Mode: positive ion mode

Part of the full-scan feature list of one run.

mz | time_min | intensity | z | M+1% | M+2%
1415.244 | 4.91 | 2.6e2 | - | - | -
231.974 | 4.91 | 2.6e2 | - | - | -
1419.247 | 4.91 | 2.4e2 | - | - | -
1074.158 | 4.91 | 2.3e2 | - | - | -
339.068 | 4.91 | 2.1e2 | - | - | -
438.027 | 4.91 | 2.1e2 | 1 | 23 | 49
679.148 | 4.91 | 1.9e2 | - | - | -
698.187 | 4.91 | 1.9e2 | - | - | -
397.010 | 4.91 | 1.7e2 | - | - | -
703.144 | 4.91 | 1.7e2 | - | - | -
396.038 | 4.91 | 1.6e2 | - | - | -
225.076 | 4.91 | 1.2e2 | - | - | -
233.970 | 4.91 | 1.1e2 | - | - | -
681.155 | 4.91 | 9.4e1 | - | - | -
350.007 | 4.91 | 9.3e1 | - | - | -
1061.136 | 4.91 | 8.4e1 | - | - | -
363.066 | 4.91 | 8.0e1 | - | - | -
633.108 | 4.91 | 6.8e1 | - | - | -
207.415 | 4.91 | 4.9e1 | - | - | -
383.104 | 4.91 | 4.0e1 | - | - | -
369.015 | 4.91 | 3.8e1 | - | - | -
296.050 | 4.91 | 2.8e1 | - | - | -
297.076 | 4.91 | 2.8e1 | - | - | -
415.016 | 4.91 | 2.7e1 | - | - | -
477.028 | 4.93 | 4.5e1 | - | - | -
169.974 | 4.93 | 4.4e1 | - | - | -
723.053 | 4.93 | 3.2e1 | - | - | -
229.972 | 4.93 | 2.7e1 | - | - | -
365.168 | 4.95 | 5.8e1 | - | - | -
187.980 | 4.95 | 4.4e1 | - | - | -
185.980 | 4.95 | 3.6e1 | - | - | -
184.983 | 4.97 | 5.2e1 | - | - | -
486.973 | 4.98 | 4.3e1 | - | - | -
732.061 | 4.98 | 3.4e1 | - | - | -
207.059 | 5.00 | 1.7e3 | - | - | -
737.082 | 5.00 | 1.2e3 | 1 | 33 | 48
397.002 | 5.00 | 7.8e2 | - | - | -
358.109 | 5.00 | 5.2e2 | 1 | 20 | -
398.999 | 5.00 | 3.9e2 | 1 | 18 | -
735.081 | 5.00 | 3.3e2 | - | - | -
531.025 | 5.00 | 3.0e2 | - | - | -
435.023 | 5.00 | 2.7e2 | - | - | -
436.015 | 5.00 | 1.9e2 | - | - | -
730.084 | 5.00 | 1.7e2 | 1 | 50 | -
325.055 | 5.00 | 8.8e1 | - | - | -
372.126 | 5.00 | 7.0e1 | - | - | -
182.189 | 5.00 | 3.2e1 | - | - | -
112.016 | 5.07 | 3.6e1 | - | - | -
186.964 | 5.08 | 6.7e1 | - | - | -
401.157 | 5.12 | 6.2e1 | - | - | -
139.987 | 5.12 | 4.5e1 | - | - | -
615.118 | 5.14 | 4.1e1 | - | - | -
612.110 | 5.15 | 3.5e1 | - | - | -
128.951 | 5.15 | 3.2e1 | - | - | -
138.978 | 5.19 | 6.6e1 | - | - | -
112.958 | 5.19 | 3.2e1 | - | - | -
140.952 | 5.20 | 7.2e1 | - | - | -
297.077 | 5.25 | 2.8e1 | - | - | -
142.988 | 5.37 | 3.0e1 | - | - | -
112.015 | 5.39 | 4.0e1 | - | - | -
465.091 | 5.44 | 6.4e2 | - | - | -
114.967 | 5.49 | 3.6e1 | - | - | -
111.018 | 5.51 | 1.3e2 | - | - | -
187.925 | 5.59 | 2.7e1 | - | - | -
115.964 | 5.61 | 2.4e2 | - | - | -
112.956 | 5.61 | 3.2e1 | - | - | -
184.985 | 5.65 | 8.1e1 | - | - | -
130.967 | 5.68 | 3.9e1 | - | - | -
100.957 | 5.70 | 3.0e1 | - | - | -
186.983 | 5.71 | 3.5e1 | - | - | -
140.995 | 5.73 | 5.9e1 | - | - | -
778.327 | 5.73 | 3.8e1 | - | - | -
603.278 | 5.75 | 1.8e2 | 1 | 49 | -
186.956 | 5.80 | 6.3e1 | - | - | -
154.967 | 5.80 | 3.9e1 | - | - | -
128.951 | 5.82 | 3.2e1 | - | - | -
140.991 | 5.95 | 6.2e1 | - | - | -
155.000 | 5.95 | 2.7e1 | - | - | -
184.983 | 5.99 | 6.7e1 | - | - | -
236.112 | 6.05 | 1.3e2 | - | - | -
186.963 | 6.05 | 8.4e1 | - | - | -
398.168 | 6.07 | 7.1e1 | - | - | -
112.959 | 6.10 | 3.5e1 | - | - | -
111.017 | 6.19 | 1.2e2 | - | - | -
133.975 | 6.22 | 5.5e1 | - | - | -
100.958 | 6.29 | 3.0e1 | - | - | -
145.954 | 6.31 | 8.4e1 | - | - | -
130.965 | 6.33 | 4.6e1 | - | - | -
111.019 | 6.34 | 1.5e2 | - | - | -
140.995 | 6.34 | 5.6e1 | - | - | -
112.015 | 6.34 | 5.4e1 | - | - | -
543.203 | 6.39 | 1.1e2 | 1 | 33 | -
191.145 | 6.39 | 3.5e1 | - | - | -
525.194 | 6.41 | 8.7e1 | - | - | -
161.097 | 6.41 | 4.6e1 | - | - | -
191.141 | 6.41 | 4.4e1 | - | - | -
231.974 | 6.41 | 4.2e1 | - | - | -
408.985 | 6.41 | 3.9e1 | - | - | -
397.041 | 6.43 | 1.2e2 | - | - | -
142.990 | 6.44 | 3.6e1 | - | - | -
182.961 | 6.46 | 3.1e1 | - | - | -
297.080 | 6.48 | 2.7e1 | - | - | -
186.955 | 6.51 | 5.3e1 | - | - | -
158.961 | 6.58 | 1.4e2 | - | - | -
138.981 | 6.58 | 6.0e1 | - | - | -
154.969 | 6.60 | 3.9e1 | - | - | -
130.967 | 6.60 | 3.8e1 | - | - | -
186.960 | 6.61 | 7.1e1 | - | - | -
397.042 | 6.67 | 4.6e1 | - | - | -
108.962 | 6.67 | 2.9e1 | - | - | -
140.991 | 6.70 | 6.9e1 | - | - | -
182.964 | 6.72 | 3.1e1 | - | - | -
114.967 | 6.73 | 2.9e1 | - | - | -
128.952 | 6.78 | 4.0e1 | - | - | -
186.960 | 6.84 | 6.6e1 | - | - | -
140.994 | 6.85 | 6.1e1 | - | - | -
154.967 | 6.85 | 4.3e1 | - | - | -
112.014 | 6.87 | 3.7e1 | - | - | -
178.990 | 6.92 | 2.7e1 | - | - | -
112.018 | 6.95 | 4.1e1 | - | - | -
186.955 | 6.99 | 5.8e1 | - | - | -
156.976 | 7.02 | 2.7e1 | - | - | -
112.015 | 7.04 | 5.2e1 | - | - | -
182.960 | 7.04 | 3.6e1 | - | - | -
117.960 | 7.06 | 1.2e2 | - | - | -
139.987 | 7.06 | 5.5e1 | - | - | -
186.967 | 7.09 | 8.4e1 | - | - | -
125.964 | 7.09 | 4.5e1 | - | - | -
135.970 | 7.12 | 2.9e1 | - | - | -
187.923 | 7.12 | 2.7e1 | - | - | -
178.991 | 7.18 | 2.8e1 | - | - | -
182.963 | 7.19 | 3.6e1 | - | - | -
243.884 | 7.21 | 3.3e1 | - | - | -
111.017 | 7.23 | 1.3e2 | - | - | -
112.015 | 7.26 | 6.2e1 | - | - | -
142.977 | 7.26 | 4.8e1 | - | - | -
130.963 | 7.31 | 2.9e1 | - | - | -
187.925 | 7.33 | 4.3e1 | - | - | -
140.991 | 7.35 | 5.9e1 | - | - | -
100.960 | 7.38 | 3.3e1 | - | - | -
119.958 | 7.45 | 2.7e1 | - | - | -
135.973 | 7.46 | 3.1e1 | - | - | -
138.979 | 7.48 | 8.7e1 | - | - | -
186.966 | 7.50 | 9.3e1 | - | - | -
137.964 | 7.52 | 6.2e1 | - | - | -
155.001 | 7.52 | 2.8e1 | - | - | -
142.989 | 7.53 | 2.9e1 | - | - | -
112.014 | 7.55 | 3.5e1 | - | - | -
147.941 | 7.58 | 3.1e1 | - | - | -
112.958 | 7.63 | 4.3e1 | - | - | -
140.989 | 7.65 | 8.0e1 | - | - | -
141.959 | 7.69 | 1.0e2 | - | - | -
186.963 | 7.70 | 9.2e1 | - | - | -
140.992 | 7.80 | 6.5e1 | - | - | -
182.966 | 7.82 | 2.9e1 | - | - | -
140.952 | 7.84 | 7.3e1 | - | - | -
141.957 | 7.87 | 1.0e2 | - | - | -
111.018 | 7.92 | 1.5e2 | - | - | -
112.015 | 7.92 | 6.8e1 | - | - | -
138.976 | 7.92 | 6.7e1 | - | - | -
243.882 | 7.92 | 3.4e1 | - | - | -
142.991 | 7.96 | 2.9e1 | - | - | -
140.995 | 8.09 | 5.3e1 | - | - | -
186.966 | 8.11 | 8.0e1 | - | - | -
241.882 | 8.11 | 3.2e1 | - | - | -
243.886 | 8.16 | 3.4e1 | - | - | -
187.923 | 8.16 | 3.4e1 | - | - | -
184.986 | 8.18 | 7.1e1 | - | - | -
178.988 | 8.18 | 2.7e1 | - | - | -
155.000 | 8.18 | 2.7e1 | - | - | -
145.954 | 8.25 | 8.3e1 | - | - | -
184.983 | 8.25 | 6.8e1 | - | - | -
138.978 | 8.32 | 7.4e1 | - | - | -
101.965 | 8.33 | 5.3e1 | - | - | -
182.964 | 8.35 | 3.4e1 | - | - | -
181.928 | 8.40 | 2.9e1 | - | - | -
138.980 | 8.42 | 7.9e1 | - | - | -
140.991 | 8.43 | 6.2e1 | - | - | -
142.992 | 8.47 | 2.9e1 | - | - | -
114.966 | 8.52 | 3.6e1 | - | - | -
243.885 | 8.52 | 3.5e1 | - | - | -
182.967 | 8.52 | 3.1e1 | - | - | -
154.968 | 8.54 | 4.0e1 | - | - | -
185.986 | 8.54 | 2.9e1 | - | - | -
111.018 | 8.57 | 1.4e2 | - | - | -
112.016 | 8.57 | 6.6e1 | - | - | -
112.959 | 8.60 | 3.6e1 | - | - | -
111.018 | 8.79 | 1.3e2 | - | - | -
112.015 | 8.79 | 5.6e1 | - | - | -
243.885 | 8.81 | 4.3e1 | - | - | -
100.958 | 8.81 | 3.0e1 | - | - | -
187.923 | 8.83 | 3.2e1 | - | - | -
135.968 | 8.84 | 3.1e1 | - | - | -
128.954 | 8.96 | 2.8e1 | - | - | -
114.969 | 9.03 | 3.2e1 | - | - | -
140.991 | 9.05 | 6.2e1 | - | - | -
241.884 | 9.05 | 3.8e1 | - | - | -
466.223 | 9.08 | 1.2e2 | - | - | -
186.962 | 9.13 | 7.4e1 | - | - | -
154.969 | 9.15 | 3.2e1 | - | - | -
